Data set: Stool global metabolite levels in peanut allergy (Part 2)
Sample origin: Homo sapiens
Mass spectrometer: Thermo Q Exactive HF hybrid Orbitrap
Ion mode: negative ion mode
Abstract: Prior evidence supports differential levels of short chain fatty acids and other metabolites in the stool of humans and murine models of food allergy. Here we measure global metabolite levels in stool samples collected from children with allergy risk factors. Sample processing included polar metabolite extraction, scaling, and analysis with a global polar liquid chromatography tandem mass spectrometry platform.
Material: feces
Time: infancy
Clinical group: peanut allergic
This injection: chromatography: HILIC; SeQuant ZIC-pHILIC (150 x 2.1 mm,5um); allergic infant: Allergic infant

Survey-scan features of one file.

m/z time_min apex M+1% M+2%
157.069 6.02 5.5e4 - -
201.087 6.02 5.5e4 - -
114.936 6.02 5.3e4 - -
183.049 6.02 4.7e4 - -
129.055 6.02 4.6e4 - -
257.067 6.06 3.0e5 - -
187.061 6.06 1.1e5 - -
293.151 6.06 8.2e4 - -
96.969 6.06 6.6e4 - -
105.001 6.06 5.4e4 - -
92.021 6.06 5.0e4 - -
447.177 6.06 4.7e4 - -
188.035 6.08 1.9e5 - -
389.091 6.08 1.7e5 - -
206.049 6.08 1.7e5 - -
93.034 6.08 1.7e5 - -
143.107 6.08 1.2e5 - -
105.055 6.08 9.5e4 - -
158.117 6.08 9.4e4 - -
384.153 6.08 9.0e4 - -
113.023 6.08 8.2e4 - -
130.050 6.08 7.4e4 - -
132.012 6.08 6.2e4 - -
198.071 6.08 5.7e4 - -
269.066 6.08 4.6e4 - -
400.128 6.08 4.4e4 - -
288.156 6.08 4.4e4 - -
211.072 6.10 2.7e5 10 -
202.072 6.10 2.2e5 - -
257.078 6.10 1.7e5 - -
199.061 6.10 1.7e5 - -
160.061 6.10 1.4e5 - -
131.071 6.10 1.4e5 - -
422.176 6.10 1.1e5 24 -
131.034 6.10 9.7e4 - -
194.543 6.10 7.8e4 - -
257.166 6.10 5.8e4 - -
347.161 6.10 4.9e4 - -
200.092 6.10 4.5e4 - -
90.026 6.10 4.4e4 - -
143.034 6.12 6.6e4 - -
175.061 6.12 4.7e4 - -
187.108 6.14 1.5e5 - -
214.108 6.14 8.6e4 - -
208.577 6.14 6.8e4 - -
149.035 6.14 4.6e4 - -
243.051 6.14 4.4e4 - -
160.007 6.16 2.8e5 - -
142.062 6.16 2.5e5 - -
113.024 6.16 1.1e5 - -
207.049 6.16 9.9e4 - -
223.084 6.16 6.1e4 - -
157.070 6.16 5.4e4 - -
396.132 6.16 5.0e4 - -
92.021 6.16 4.6e4 - -
125.035 6.18 2.8e5 - -
105.055 6.18 8.7e4 - -
110.975 6.18 8.1e4 - -
80.011 6.18 5.6e4 - -
102.063 6.18 4.9e4 - -
311.077 6.24 2.9e5 13 -
227.056 6.24 1.0e5 - -
131.034 6.24 9.0e4 - -
535.241 6.24 5.6e4 - -
134.065 6.24 5.4e4 - -
255.099 6.24 5.3e4 - -
217.108 6.24 4.8e4 - -
165.030 6.24 4.6e4 - -
160.007 6.26 3.0e5 6 -
469.186 6.26 1.1e5 - -
73.022 6.26 9.9e4 - -
110.957 6.26 7.4e4 - -
200.056 6.29 3.1e5 16 -
218.161 6.29 2.2e5 - -
240.085 6.29 1.2e5 - -
72.880 6.29 1.1e5 - -
73.177 6.29 1.1e5 - -
173.045 6.29 1.1e5 - -
142.050 6.29 1.0e5 - -
217.035 6.29 1.0e5 - -
178.051 6.29 8.9e4 - -
246.098 6.29 8.6e4 - -
96.969 6.29 8.0e4 - -
90.970 6.29 6.0e4 - -
270.110 6.29 5.1e4 - -
189.059 6.29 4.5e4 - -
217.119 6.31 2.1e5 - -
215.103 6.31 2.0e5 - -
221.066 6.31 1.4e5 - -
117.055 6.31 1.1e5 - -
116.071 6.31 9.3e4 - -
326.124 6.31 7.6e4 - -
171.139 6.31 6.2e4 - -
136.081 6.31 6.2e4 - -
95.979 6.31 5.9e4 - -
124.006 6.31 5.8e4 - -
461.185 6.31 5.4e4 - -
110.975 6.31 5.4e4 - -
219.100 6.31 5.4e4 - -
231.087 6.31 4.9e4 - -
447.177 6.31 4.7e4 - -
113.024 6.31 4.6e4 - -
189.039 6.31 4.4e4 - -
206.103 6.34 2.8e5 - -
393.188 6.34 2.7e5 21 -
157.123 6.34 1.4e5 - -
363.141 6.34 1.2e5 - -
101.023 6.34 1.1e5 - -
115.076 6.34 1.1e5 - -
207.076 6.34 1.1e5 37 -
167.001 6.34 9.6e4 - -
124.007 6.34 9.2e4 - -
184.062 6.34 5.6e4 - -
229.071 6.34 5.6e4 - -
124.001 6.34 4.8e4 - -
107.885 6.34 4.8e4 - -
343.118 6.34 4.5e4 - -
129.091 6.34 4.3e4 - -
128.992 6.36 2.9e5 - -
218.162 6.36 1.9e5 - -
267.658 6.36 1.5e5 47 -
536.323 6.36 1.3e5 39 -
167.002 6.36 8.3e4 - -
178.051 6.36 6.1e4 - -
397.150 6.36 4.9e4 - -
244.130 6.36 4.8e4 - -
218.044 6.38 2.2e5 - -
93.034 6.38 2.0e5 - -
114.055 6.38 1.1e5 - -
243.080 6.38 9.6e4 - -
174.036 6.38 9.2e4 - -
127.051 6.38 8.7e4 - -
90.970 6.38 8.6e4 - -
142.050 6.38 8.6e4 - -
294.055 6.38 7.6e4 - -
88.048 6.38 7.4e4 - -
160.043 6.38 7.1e4 - -
234.098 6.38 6.5e4 - -
123.901 6.38 5.8e4 - -
197.056 6.38 5.3e4 - -
241.072 6.38 4.8e4 - -
91.037 6.38 4.5e4 - -
85.028 6.41 2.3e5 - -
222.991 6.41 2.0e5 - -
250.104 6.41 1.6e5 - -
110.957 6.41 1.1e5 - -
134.046 6.41 1.0e5 - -
238.076 6.41 9.7e4 - -
162.049 6.41 9.4e4 - -
348.130 6.41 9.3e4 - -
269.139 6.41 7.7e4 - -
258.146 6.41 6.9e4 - -
271.082 6.41 5.0e4 - -
224.092 6.41 4.8e4 - -
101.024 6.44 2.9e5 - -
128.992 6.44 2.6e5 - -
111.019 6.44 2.1e5 - -
283.119 6.44 2.1e5 - -
228.033 6.44 2.1e5 - -
100.040 6.44 1.5e5 - -
88.039 6.44 1.4e5 - -
210.126 6.44 1.1e5 39 -
117.055 6.44 1.1e5 - -
229.098 6.44 9.7e4 - -
146.082 6.44 9.4e4 - -
73.051 6.44 7.8e4 - -
258.077 6.44 7.3e4 - -
161.081 6.44 6.9e4 - -
174.034 6.44 6.8e4 - -
198.076 6.44 6.4e4 - -
407.167 6.44 6.2e4 - -
114.936 6.44 5.8e4 - -
119.016 6.44 5.4e4 - -
346.131 6.44 4.4e4 - -
134.046 6.46 1.3e5 - -
121.029 6.46 1.2e5 - -
131.071 6.46 1.2e5 - -
237.072 6.46 1.2e5 - -
205.071 6.46 7.8e4 - -
164.031 6.46 7.1e4 - -
284.126 6.46 6.2e4 - -
92.021 6.46 5.8e4 - -
269.060 6.46 5.0e4 - -
273.170 6.46 4.9e4 - -
114.055 6.49 1.1e5 - -
251.112 6.49 8.1e4 - -
95.979 6.49 5.7e4 - -
128.071 6.49 4.5e4 - -
385.129 6.51 2.1e5 24 -
88.039 6.51 1.9e5 - -
341.102 6.51 1.3e5 - -
150.055 6.51 1.1e5 - -
163.007 6.51 8.4e4 - -
71.013 6.51 7.8e4 - -
154.014 6.51 7.5e4 - -
482.170 6.51 4.6e4 - -
146.024 6.51 4.4e4 - -
252.088 6.51 4.3e4 - -
166.050 6.51 4.3e4 - -
215.056 6.53 1.9e5 - -
301.166 6.53 1.7e5 - -
145.050 6.53 1.4e5 - -
210.088 6.53 1.1e5 - -
174.118 6.53 9.0e4 - -
251.079 6.53 8.4e4 - -
431.222 6.53 6.3e4 - -
159.066 6.53 6.2e4 - -
421.260 6.53 5.8e4 - -
74.990 6.53 5.4e4 - -
349.161 6.53 5.2e4 - -
287.053 6.53 5.1e4 - -
273.098 6.53 5.0e4 - -
266.103 6.53 4.9e4 - -
240.087 6.56 2.2e5 15 -
101.024 6.56 1.2e5 - -
82.953 6.56 1.1e5 - -
407.113 6.56 1.0e5 - -
353.088 6.56 4.5e4 - -
129.055 6.56 4.3e4 - -
141.055 6.58 1.2e5 - -
190.018 6.58 9.7e4 - -
181.094 6.58 7.4e4 - -
157.061 6.58 6.8e4 - -
115.039 6.58 6.1e4 - -
116.071 6.61 1.0e5 - -
131.071 6.61 1.0e5 - -
145.069 6.61 5.9e4 - -
88.039 6.64 1.5e5 - -
165.978 6.64 1.2e5 - -
115.076 6.64 7.9e4 - -
134.053 6.64 7.8e4 - -
171.052 6.64 7.3e4 - -
208.061 6.64 5.6e4 - -
93.000 6.64 5.0e4 - -
380.992 6.64 4.9e4 - -
123.901 6.64 4.4e4 - -
145.050 6.66 1.7e5 - -
191.020 6.66 5.5e4 - -
238.072 6.68 1.8e5 12 -
142.050 6.68 9.7e4 - -
165.980 6.68 9.7e4 - -
186.071 6.68 6.9e4 - -
93.000 6.68 6.4e4 - -
317.161 6.71 6.5e4 - -
181.005 6.71 6.0e4 - -
95.979 6.71 5.8e4 - -
244.119 6.71 5.7e4 - -
191.019 6.71 5.3e4 - -
187.061 6.71 4.6e4 - -
216.087 6.74 3.2e5 - -
196.028 6.74 3.2e5 - -
175.061 6.74 2.8e5 8 -
111.019 6.74 2.1e5 - -
135.044 6.74 1.1e5 - -
157.061 6.74 7.2e4 - -
220.061 6.74 5.3e4 - -
279.135 6.74 5.1e4 - -
172.007 6.74 4.6e4 - -
142.050 6.76 1.5e5 - -
88.039 6.76 1.3e5 - -
147.029 6.76 1.0e5 - -
165.066 6.76 5.0e4 - -
131.054 6.76 4.6e4 - -
213.051 6.76 4.5e4 - -
187.072 6.78 2.0e5 - -
223.064 6.78 1.3e5 16 -
201.088 6.78 1.3e5 - -
171.138 6.78 5.6e4 - -
131.034 6.78 4.8e4 - -
199.423 6.78 4.4e4 - -
245.093 6.80 1.0e5 - -
167.034 6.80 6.6e4 - -
96.969 6.80 5.9e4 - -
104.043 6.80 5.6e4 - -
300.350 6.80 5.6e4 - -
300.140 6.83 6.6e4 - -
141.066 6.83 4.9e4 - -
141.055 6.83 4.6e4 - -
87.030 6.83 4.5e4 - -
94.029 6.85 4.6e4 - -
135.065 6.88 7.9e4 - -
147.030 6.88 7.1e4 - -
220.061 6.88 4.3e4 - -
265.093 6.90 2.8e5 11 -
299.638 6.90 1.6e5 - -
115.076 6.90 9.4e4 - -
145.991 6.90 6.1e4 - -
288.055 6.90 5.4e4 - -
182.046 6.90 4.8e4 - -
166.054 6.93 2.9e5 10 -
164.108 6.93 2.4e5 - -
287.150 6.93 2.2e5 18 -
324.023 6.93 2.1e5 - -
373.150 6.93 1.8e5 20 -
147.044 6.93 1.5e5 - -
143.107 6.93 1.5e5 - -
301.141 6.93 6.9e4 - -
205.072 6.93 6.7e4 - -
235.170 6.93 6.2e4 - -
157.061 6.93 6.0e4 - -
229.083 6.93 5.8e4 - -
85.029 6.93 5.5e4 - -
162.077 6.93 5.3e4 - -
202.108 6.93 4.8e4 - -
103.020 6.93 4.5e4 - -
233.155 6.93 4.4e4 - -
150.023 6.95 9.7e4 - -
131.071 6.95 9.4e4 - -
292.140 6.95 8.7e4 - -
180.066 6.95 8.7e4 - -
328.088 6.95 6.2e4 - -
315.135 6.95 5.0e4 - -
104.043 6.95 4.8e4 - -
173.045 6.98 2.4e5 - -
175.024 6.98 2.1e5 - -
89.008 6.98 2.0e5 - -
131.071 6.98 1.1e5 - -
130.087 6.98 9.5e4 - -
159.065 6.98 8.5e4 - -
112.052 6.98 4.7e4 - -
243.062 6.98 4.7e4 - -
206.049 7.00 3.4e5 11 -
89.038 7.00 2.6e5 - -
115.076 7.00 1.2e5 - -
289.140 7.00 9.7e4 - -
197.068 7.00 8.4e4 - -
186.077 7.00 6.0e4 - -
171.029 7.00 5.5e4 - -
116.034 7.00 5.2e4 - -
198.077 7.00 4.7e4 - -
197.045 7.02 3.3e5 13 -
368.083 7.02 2.5e5 13 -
287.077 7.02 1.7e5 - -
405.207 7.02 1.2e5 - -
190.072 7.02 1.2e5 - -
135.030 7.02 1.2e5 - -
204.051 7.02 8.4e4 - -
160.097 7.02 7.9e4 - -
88.039 7.02 7.7e4 - -
145.050 7.02 7.7e4 - -
470.166 7.02 7.4e4 - -
245.139 7.02 6.8e4 - -
164.571 7.02 6.3e4 - -
163.573 7.02 6.2e4 - -
283.078 7.02 5.9e4 - -
110.024 7.02 5.7e4 - -
231.087 7.02 5.5e4 - -
165.112 7.02 5.3e4 - -
179.034 7.02 5.2e4 - -
195.033 7.02 4.9e4 - -
263.077 7.02 4.8e4 - -
147.044 7.05 2.3e5 - -
177.076 7.05 1.5e5 - -
254.067 7.05 1.2e5 - -
248.054 7.05 9.7e4 - -
204.064 7.05 8.9e4 - -
116.071 7.05 8.8e4 - -
165.068 7.05 7.8e4 - -
217.071 7.05 6.1e4 - -
227.056 7.05 6.0e4 - -
113.024 7.05 5.5e4 - -
162.048 7.05 5.4e4 - -
272.077 7.05 5.2e4 - -
329.150 7.05 5.0e4 - -
199.072 7.05 4.5e4 - -
135.066 7.07 1.3e5 - -
455.168 7.07 1.3e5 26 -
189.040 7.07 1.3e5 - -
259.082 7.07 1.0e5 - -
188.092 7.07 9.0e4 - -
185.064 7.07 8.4e4 - -
176.038 7.07 7.8e4 - -
130.086 7.07 7.5e4 - -
256.072 7.07 6.0e4 - -
128.035 7.07 5.4e4 - -
216.051 7.07 5.2e4 - -
243.098 7.07 4.8e4 - -
241.071 7.07 4.8e4 - -
275.071 7.07 4.5e4 - -
201.076 7.10 1.8e5 - -
200.092 7.10 1.5e5 - -
160.024 7.10 8.0e4 - -
181.061 7.10 4.7e4 - -
203.103 7.12 9.3e4 - -
88.039 7.12 7.4e4 - -
116.034 7.12 7.3e4 - -
466.156 7.12 4.7e4 - -
95.979 7.12 4.5e4 - -
135.031 7.15 2.6e5 - -
108.020 7.15 1.1e5 - -
123.901 7.15 7.8e4 - -
306.091 7.15 6.5e4 - -
278.070 7.15 5.9e4 - -
247.082 7.15 5.4e4 - -
303.072 7.15 4.9e4 - -
323.098 7.15 4.5e4 - -
114.019 7.15 4.3e4 - -
164.035 7.17 1.2e5 - -
87.008 7.17 1.1e5 - -
91.039 7.17 1.1e5 - -
